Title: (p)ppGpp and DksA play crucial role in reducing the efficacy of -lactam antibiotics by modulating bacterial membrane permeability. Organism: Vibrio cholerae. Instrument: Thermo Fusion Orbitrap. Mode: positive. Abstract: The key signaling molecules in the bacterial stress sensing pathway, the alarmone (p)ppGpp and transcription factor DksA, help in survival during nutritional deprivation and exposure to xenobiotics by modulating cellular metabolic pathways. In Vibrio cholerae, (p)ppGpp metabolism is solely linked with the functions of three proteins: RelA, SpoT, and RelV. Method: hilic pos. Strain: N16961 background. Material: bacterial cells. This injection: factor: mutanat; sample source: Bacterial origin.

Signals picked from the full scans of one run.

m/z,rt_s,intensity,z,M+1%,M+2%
199.2056,404,8.7e3,-,-,-
241.0312,404,7.4e3,-,-,-
144.1020,404,7.1e3,-,-,-
487.2190,404,6.3e3,-,-,-
213.2074,404,5.8e3,-,-,-
168.1496,406,8.9e4,1,10,-
204.2264,406,1.2e4,-,-,-
169.0738,406,1.1e4,-,-,-
153.0999,406,7.0e3,-,-,-
98.9755,406,6.3e3,-,-,-
282.2793,406,6.1e3,-,-,-
370.7666,406,5.3e3,-,-,-
256.2635,406,5.2e3,-,-,-
141.1639,408,1.4e4,-,-,-
122.0714,408,1.3e4,-,-,-
316.8369,408,1.1e4,-,-,-
390.7693,408,1.1e4,-,-,-
260.7609,408,7.6e3,-,-,-
410.8815,408,7.2e3,-,-,-
286.2377,408,7.1e3,-,-,-
218.8599,408,6.6e3,-,-,-
482.6734,408,6.2e3,-,-,-
125.1074,408,6.2e3,-,-,-
348.7381,408,5.1e3,-,-,-
196.8779,409,7.9e4,-,-,-
180.9040,409,2.0e4,-,-,-
406.7433,409,2.0e4,-,-,-
344.7431,409,1.7e4,-,-,-
346.7404,409,1.6e4,-,-,-
247.2268,409,1.4e4,-,-,-
144.9275,409,1.3e4,-,-,-
272.8080,409,1.3e4,-,-,-
308.7845,409,1.1e4,-,-,-
424.7148,409,1.1e4,-,-,-
292.7925,409,9.1e3,-,-,-
480.6760,409,8.8e3,-,-,-
328.7692,409,8.8e3,-,-,-
420.6730,409,8.4e3,-,-,-
367.2382,409,8.2e3,-,-,-
418.6757,409,6.4e3,-,-,-
